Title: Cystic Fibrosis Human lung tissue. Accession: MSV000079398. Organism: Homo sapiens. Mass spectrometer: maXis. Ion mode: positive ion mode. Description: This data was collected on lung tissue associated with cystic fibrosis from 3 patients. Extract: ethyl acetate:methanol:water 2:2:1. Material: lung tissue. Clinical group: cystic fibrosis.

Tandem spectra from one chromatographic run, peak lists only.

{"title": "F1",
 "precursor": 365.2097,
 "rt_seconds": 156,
 "peaks": {"129.1001": 17,"130.0861": 11,"141.1013": 29,"147.1137": 18,"157.0953": 22,"185.0913": 20,"185.1635": 100,"213.1588": 76,"214.1615": 13,"262.1366": 32,"284.1248": 13,"356.2032": 24,"356.7092": 12,"365.2084": 34}}

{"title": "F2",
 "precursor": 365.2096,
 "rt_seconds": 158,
 "peaks": {"130.0853": 14,"141.1008": 22,"147.1113": 14,"157.0969": 24,"167.0798": 19,"185.0883": 15,"185.1636": 100,"213.1569": 64,"259.1375": 16,"262.1406": 37,"284.1231": 35,"300.1894": 14,"356.2000": 17,"365.2112": 25}}

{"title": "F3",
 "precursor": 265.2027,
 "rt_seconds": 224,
 "peaks": {"150.1256": 8,"198.1534": 18,"205.1602": 10,"207.1615": 17,"211.1492": 8,"214.1702": 5,"235.1747": 13,"244.1779": 44,"265.2030": 100}}

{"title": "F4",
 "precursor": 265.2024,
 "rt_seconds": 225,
 "peaks": {"110.1007": 5,"180.1369": 5,"184.1605": 5,"185.1313": 7,"187.1472": 4,"198.1543": 23,"206.1719": 16,"207.1602": 15,"214.1632": 5,"235.1738": 24,"244.1785": 66,"245.1825": 8,"256.1985": 11,"265.2022": 100}}

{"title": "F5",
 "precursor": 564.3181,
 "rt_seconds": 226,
 "peaks": {"129.1016": 100,"130.0906": 17,"147.1104": 26,"209.0893": 20,"213.0850": 36,"226.1166": 37,"244.1291": 29,"258.1511": 27,"262.1396": 27,"409.2043": 17,"415.1675": 23,"537.2985": 18,"559.9287": 17,"564.3214": 61}}

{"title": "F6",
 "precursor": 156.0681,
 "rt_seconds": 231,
 "peaks": {"88.0320": 5,"102.0361": 8,"109.0448": 9,"114.0386": 7,"115.0465": 16,"121.0479": 5,"122.0551": 8,"123.0574": 5,"130.0712": 5,"138.0741": 3,"156.0681": 100}}

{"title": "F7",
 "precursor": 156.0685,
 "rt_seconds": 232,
 "peaks": {"101.0318": 4,"102.0398": 4,"109.0448": 6,"115.0465": 17,"121.0497": 3,"122.0570": 7,"127.0509": 4,"129.0672": 5,"130.0698": 7,"156.0675": 100}}

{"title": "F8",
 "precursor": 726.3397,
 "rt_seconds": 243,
 "peaks": {"129.1015": 38,"130.1044": 4,"226.1173": 23,"240.1315": 15,"244.1293": 17,"294.1801": 10,"295.1801": 7,"415.1640": 8,"526.2040": 4,"536.3121": 4,"544.2080": 13,"657.2968": 6,"716.2737": 5,"726.3395": 100}}

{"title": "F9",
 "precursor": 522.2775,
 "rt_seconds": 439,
 "peaks": {"124.9991": 19,"184.0728": 100,"185.0743": 7,"186.0746": 4,"337.2687": 9,"502.3340": 4,"520.3389": 33}}

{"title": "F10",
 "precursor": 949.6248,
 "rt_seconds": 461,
 "peaks": {"104.1061": 12,"184.0732": 28,"459.2449": 6,"478.3258": 6,"496.3404": 100,"497.3398": 30,"498.3434": 7,"518.3235": 5}}

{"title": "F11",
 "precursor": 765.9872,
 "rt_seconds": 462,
 "peaks": {"104.1066": 14,"146.9799": 5,"184.0739": 4,"313.2734": 6,"459.2491": 66,"460.2510": 14,"461.2501": 4,"518.3207": 100,"519.3233": 41,"520.3235": 10,"763.4799": 8,"763.9794": 3}}

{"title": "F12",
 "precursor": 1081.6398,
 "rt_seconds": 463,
 "peaks": {"104.1073": 10,"459.2477": 17,"518.3198": 100,"519.3233": 21,"520.3250": 8,"1013.6501": 19,"1014.6602": 15,"1015.6392": 4,"1081.6456": 32}}

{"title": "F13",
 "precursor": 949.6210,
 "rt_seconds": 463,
 "peaks": {"104.1062": 19,"184.0735": 18,"478.3229": 5,"496.3370": 100,"497.3404": 37,"498.3449": 6,"518.3220": 24,"519.3257": 12}}

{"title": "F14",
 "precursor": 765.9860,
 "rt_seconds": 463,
 "peaks": {"104.1069": 27,"105.1110": 4,"146.9783": 6,"184.0710": 7,"459.2470": 71,"460.2511": 15,"518.3196": 100,"519.3240": 32,"520.3258": 8,"762.9814": 5}}

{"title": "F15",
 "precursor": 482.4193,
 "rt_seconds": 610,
 "peaks": {"416.2521": 3,"423.3459": 3,"482.4212": 100}}

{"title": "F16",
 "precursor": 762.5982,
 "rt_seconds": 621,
 "peaks": {"184.0725": 100,"185.0779": 5,"760.5897": 9,"762.5908": 58}}

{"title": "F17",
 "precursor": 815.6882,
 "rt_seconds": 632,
 "peaks": {"124.9972": 6,"146.9791": 8,"184.0725": 100,"185.0733": 18,"811.6068": 5,"812.6073": 5,"812.6639": 10,"813.6146": 5,"813.6735": 14,"815.6802": 8}}

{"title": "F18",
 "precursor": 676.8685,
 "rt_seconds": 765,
 "peaks": {"184.0743": 81,"200.9532": 16,"336.9279": 8,"383.1422": 10,"404.9179": 7,"439.2055": 32,"472.9029": 14,"495.2690": 71,"496.2704": 12,"551.3301": 32,"607.3906": 16,"607.4018": 13,"663.4560": 100,"664.4625": 14}}

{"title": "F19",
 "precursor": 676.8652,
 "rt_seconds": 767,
 "peaks": {"184.0736": 58,"200.9500": 34,"336.9308": 7,"383.1393": 18,"404.9114": 13,"439.2019": 32,"472.8962": 12,"495.2668": 68,"496.2665": 9,"551.3314": 26,"552.3291": 9,"607.3886": 16,"663.4532": 100,"664.4614": 13}}

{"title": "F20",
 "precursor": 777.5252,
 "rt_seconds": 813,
 "peaks": {"184.0736": 100,"185.0750": 7,"200.9487": 9}}

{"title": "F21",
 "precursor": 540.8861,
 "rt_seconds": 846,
 "peaks": {"200.9517": 32,"201.9526": 7,"226.9461": 6,"252.2679": 7,"253.2681": 7,"264.2667": 100,"265.2692": 38,"282.2767": 19,"336.9265": 25,"502.4939": 12,"503.4998": 11,"520.5032": 49,"521.5087": 34,"522.5084": 7}}

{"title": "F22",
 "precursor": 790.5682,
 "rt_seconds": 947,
 "peaks": {"146.9774": 9,"184.0727": 100,"185.0742": 7,"542.4892": 12,"645.4881": 8,"725.5532": 18,"726.5585": 6,"752.5305": 6,"756.5380": 8,"757.5582": 5,"778.5376": 10,"788.6091": 12,"790.5766": 14}}

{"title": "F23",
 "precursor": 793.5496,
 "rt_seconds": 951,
 "peaks": {"124.9985": 11,"146.9791": 13,"184.0731": 100,"185.0728": 11,"542.4819": 12,"543.5042": 5,"595.4594": 5,"725.5441": 8,"726.5587": 5,"727.5701": 5,"751.4422": 6,"778.5450": 9,"790.5733": 22,"791.5667": 11}}

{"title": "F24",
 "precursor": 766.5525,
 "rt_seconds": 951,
 "peaks": {"125.0022": 6,"146.9832": 7,"167.9720": 7,"184.0726": 100,"185.0792": 8,"666.4810": 8,"725.5540": 16,"726.5535": 5,"745.4595": 5,"752.5303": 7,"756.5403": 5,"763.5098": 8,"764.5593": 12,"766.5627": 15}}

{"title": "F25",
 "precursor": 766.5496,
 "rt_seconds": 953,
 "peaks": {"146.9795": 20,"167.9760": 7,"184.0723": 100,"542.4960": 13,"543.4817": 7,"625.5206": 6,"666.4709": 6,"725.5516": 32,"726.5643": 11,"730.5212": 8,"752.5097": 6,"764.5499": 21,"766.5589": 17}}

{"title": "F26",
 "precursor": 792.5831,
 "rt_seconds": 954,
 "peaks": {"146.9837": 8,"184.0725": 100,"185.0742": 5,"542.4865": 6,"544.4951": 3,"599.4931": 3,"621.4666": 4,"725.5612": 7,"726.5647": 6,"745.4763": 5,"778.5378": 4,"782.5610": 11,"790.5651": 10,"792.5811": 16}}

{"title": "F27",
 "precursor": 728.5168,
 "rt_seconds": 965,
 "peaks": {"146.9823": 50,"184.0710": 100,"185.0780": 6,"361.2715": 6,"523.4728": 11,"524.4771": 7,"542.4882": 14,"543.4789": 8,"545.4601": 13,"668.5082": 5,"724.5219": 6,"725.5573": 30,"726.5494": 17,"728.5150": 62}}

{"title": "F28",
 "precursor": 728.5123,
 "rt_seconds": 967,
 "peaks": {"124.9997": 7,"146.9796": 30,"184.0711": 100,"523.4713": 15,"524.4761": 10,"542.4875": 11,"543.4865": 8,"545.4629": 8,"666.4695": 4,"669.4399": 10,"706.5327": 4,"725.5464": 25,"726.5434": 16,"728.5113": 71}}

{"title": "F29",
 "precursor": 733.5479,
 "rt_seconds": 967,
 "peaks": {"124.9970": 4,"184.0712": 100,"185.0751": 7,"186.0791": 2,"729.5216": 3,"730.5229": 7,"731.5303": 4,"733.5459": 23}}

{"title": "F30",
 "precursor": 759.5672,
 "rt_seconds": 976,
 "peaks": {"124.9963": 6,"146.9805": 10,"184.0718": 100,"185.0778": 7,"523.4631": 6,"551.4806": 6,"707.5441": 9,"728.5186": 9,"729.5167": 6,"754.5431": 5,"755.5375": 18,"756.5444": 12,"757.5565": 24}}

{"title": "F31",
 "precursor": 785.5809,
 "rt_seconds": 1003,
 "peaks": {"124.9965": 6,"146.9825": 4,"184.0731": 100,"185.0750": 10,"186.0753": 3,"597.4785": 3,"728.5240": 3,"754.5388": 3,"780.5442": 4,"781.5568": 11,"782.5649": 35,"782.7161": 4,"783.5764": 30,"785.5868": 9}}

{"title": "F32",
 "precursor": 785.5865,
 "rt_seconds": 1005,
 "peaks": {"125.0002": 4,"146.9829": 9,"184.0741": 100,"185.0760": 6,"576.5193": 3,"577.5019": 3,"722.4697": 2,"723.4860": 3,"780.5463": 3,"781.5521": 8,"782.5689": 38,"782.6910": 3,"783.5767": 21,"785.5966": 5}}

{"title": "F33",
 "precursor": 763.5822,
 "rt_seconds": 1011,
 "peaks": {"124.9972": 4,"146.9813": 3,"184.0726": 100,"185.0753": 14,"186.0751": 4,"754.5328": 3,"755.5338": 2,"759.5649": 30,"760.5692": 17,"761.5698": 11}}

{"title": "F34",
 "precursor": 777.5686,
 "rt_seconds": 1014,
 "peaks": {"109.0991": 9,"123.1139": 8,"146.9825": 100,"184.0746": 69,"263.2372": 13,"465.2393": 7,"575.5029": 49,"576.5115": 12,"597.4886": 60,"598.4899": 7,"721.4744": 16,"754.5301": 10,"758.5670": 7,"774.6397": 9}}

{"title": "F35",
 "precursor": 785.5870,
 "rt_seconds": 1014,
 "peaks": {"125.0002": 4,"146.9813": 10,"184.0735": 100,"185.0763": 9,"186.0753": 2,"200.9557": 3,"575.5009": 3,"729.4762": 3,"754.5312": 3,"780.5588": 3,"781.5535": 13,"782.5619": 20,"783.5702": 12,"785.5890": 14}}

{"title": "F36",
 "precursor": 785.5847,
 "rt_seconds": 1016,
 "peaks": {"124.9990": 4,"146.9813": 12,"184.0732": 100,"185.0755": 7,"576.5048": 2,"577.5002": 2,"780.5533": 5,"781.5444": 9,"782.5584": 14,"783.5675": 9,"785.5853": 13}}

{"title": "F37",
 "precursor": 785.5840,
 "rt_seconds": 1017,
 "peaks": {"124.9991": 2,"146.9812": 7,"184.0729": 100,"185.0749": 6,"758.5610": 2,"780.5487": 3,"781.5487": 8,"782.5597": 14,"783.5657": 6,"785.5873": 18}}

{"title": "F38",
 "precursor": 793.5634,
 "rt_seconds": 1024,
 "peaks": {"146.9826": 11,"164.0081": 10,"184.0726": 100,"185.0755": 10,"605.5464": 19,"621.4722": 8,"627.5391": 16,"650.5092": 12,"727.5671": 9,"780.5478": 35,"781.5524": 12,"789.5510": 8,"790.5306": 21,"791.5401": 16}}

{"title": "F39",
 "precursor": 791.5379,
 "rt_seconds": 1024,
 "peaks": {"124.9982": 8,"146.9795": 31,"164.0076": 16,"184.0716": 100,"185.0758": 16,"341.3025": 7,"605.5448": 10,"754.5345": 7,"780.5510": 22,"781.5428": 16,"788.5548": 27,"788.6652": 10,"789.5566": 20,"791.5487": 21}}

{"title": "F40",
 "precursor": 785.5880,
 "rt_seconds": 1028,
 "peaks": {"124.9999": 3,"146.9812": 7,"174.9532": 4,"184.0736": 100,"185.0743": 11,"310.9292": 3,"582.8728": 2,"599.4842": 2,"781.5543": 5,"782.5624": 6,"783.5729": 5,"785.5885": 18}}

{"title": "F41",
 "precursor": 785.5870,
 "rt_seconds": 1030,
 "peaks": {"146.9796": 10,"174.9544": 4,"184.0733": 100,"185.0758": 7,"200.9518": 3,"310.9254": 3,"378.9146": 3,"514.8955": 3,"582.8740": 4,"780.5552": 3,"781.5507": 5,"782.5726": 9,"783.5672": 6,"785.5873": 18}}
